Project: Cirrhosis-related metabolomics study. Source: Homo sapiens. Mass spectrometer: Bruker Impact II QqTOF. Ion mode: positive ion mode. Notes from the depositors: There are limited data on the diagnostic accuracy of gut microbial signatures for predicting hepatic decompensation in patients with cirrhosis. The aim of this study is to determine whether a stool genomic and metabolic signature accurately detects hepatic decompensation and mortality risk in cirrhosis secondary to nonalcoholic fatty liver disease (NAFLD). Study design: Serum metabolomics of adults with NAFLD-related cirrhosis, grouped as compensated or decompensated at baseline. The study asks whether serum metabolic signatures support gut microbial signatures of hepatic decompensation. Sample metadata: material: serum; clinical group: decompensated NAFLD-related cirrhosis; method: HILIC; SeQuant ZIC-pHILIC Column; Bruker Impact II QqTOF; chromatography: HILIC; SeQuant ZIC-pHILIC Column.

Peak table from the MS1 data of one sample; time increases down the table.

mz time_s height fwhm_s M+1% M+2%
246.206 575 7.6e4 9 - -
264.217 575 1.1e4 9 - -
162.076 575 3.7e3 24 - -
663.268 575 3.3e3 21 38 -
132.066 577 6.7e4 15 5 -
124.087 577 8.0e3 9 - -
104.107 580 3.5e5 12 - -
132.077 580 6.0e4 12 - -
129.066 583 1.3e5 15 6 -
128.082 583 7.8e3 17 - -
203.053 586 2.4e4 20 8 2
383.116 586 5.9e3 23 - -
83.060 586 5.0e3 15 - -
152.038 586 4.1e3 15 - -
90.055 589 1.4e5 12 4 -
180.087 589 5.0e4 15 7 -
145.050 589 1.3e4 20 - -
166.054 589 9.9e3 15 - -
175.072 589 7.6e3 18 - -
126.103 589 3.2e3 15 - -
163.061 592 2.6e4 18 9 -
270.119 592 7.0e3 12 - -
733.329 592 6.3e3 20 86 -
146.093 592 5.3e3 12 - -
85.028 592 5.3e3 15 - -
97.029 592 3.6e3 18 - -
169.036 595 5.3e4 12 6 -
134.081 595 4.6e3 12 - -
127.040 595 4.4e3 20 - -
171.077 595 4.1e3 32 - -
120.066 598 9.4e4 12 4 -
264.119 598 1.0e4 12 10 22
325.112 598 5.1e3 15 - -
134.118 598 3.7e3 15 - -
102.055 601 1.4e4 15 - -
74.060 601 1.3e4 12 - -
360.150 601 1.1e4 15 16 -
259.092 601 7.8e3 15 - -
365.105 601 4.2e3 12 - -
190.119 604 1.0e4 12 - -
131.118 604 4.5e3 12 - -
189.076 604 3.6e3 9 - -
169.059 610 6.9e3 15 - -
293.145 613 4.5e3 15 - -
147.077 616 1.4e6 12 5 1
130.050 616 8.8e5 12 5 1
84.044 616 4.1e4 12 6 -
101.071 616 3.4e4 12 5 -
118.061 616 2.1e4 9 - -
711.068 619 1.5e4 18 33 -
607.060 619 9.8e3 18 53 56
658.066 619 8.3e3 18 13 104
717.059 619 8.0e3 21 13 48
709.071 619 6.8e3 21 23 -
662.060 619 5.7e3 21 - -
229.119 619 5.5e3 15 - -
603.066 619 5.0e3 21 - -
793.569 619 4.3e3 18 - -
499.058 619 4.0e3 21 - -
446.055 619 3.4e3 18 - -
497.060 619 3.4e3 21 - -
113.108 619 3.2e3 15 - -
76.039 622 2.0e4 12 - -
713.065 622 1.8e4 21 22 76
605.065 622 9.8e3 18 - -
606.062 622 7.1e3 18 - -
198.097 622 7.0e3 30 - -
656.069 622 4.2e3 21 - -
604.065 622 4.1e3 15 - -
794.568 622 4.0e3 15 77 49
792.569 622 3.7e3 18 - -
177.044 622 3.2e3 21 - -
126.022 625 2.7e4 12 - -
137.071 625 1.6e4 18 7 -
360.149 625 4.5e3 12 - -
176.103 631 4.5e5 15 7 1
159.077 631 3.0e5 15 7 -
133.061 631 7.0e4 15 5 -
113.071 631 2.1e4 15 - -
87.055 631 1.0e4 15 - -
115.087 631 6.9e3 18 - -
116.071 631 6.6e3 15 - -
116.034 631 6.2e3 15 - -
70.065 631 5.2e3 15 - -
130.098 631 4.6e3 15 - -
114.055 631 4.3e3 15 - -
175.083 634 2.1e4 9 - -
155.044 634 3.9e3 15 - -
148.061 637 7.0e4 12 7 -
106.050 637 4.2e4 12 - -
223.093 637 1.7e4 14 10 -
212.095 637 1.0e4 35 11 11
102.055 637 7.4e3 15 - -
384.115 637 5.5e3 12 - -
177.088 637 4.6e3 9 - -
88.039 637 4.0e3 15 - -
170.093 640 4.6e4 17 10 -
145.050 640 1.6e4 11 - -
280.139 640 9.4e3 15 14 -
163.061 640 7.0e3 29 - -
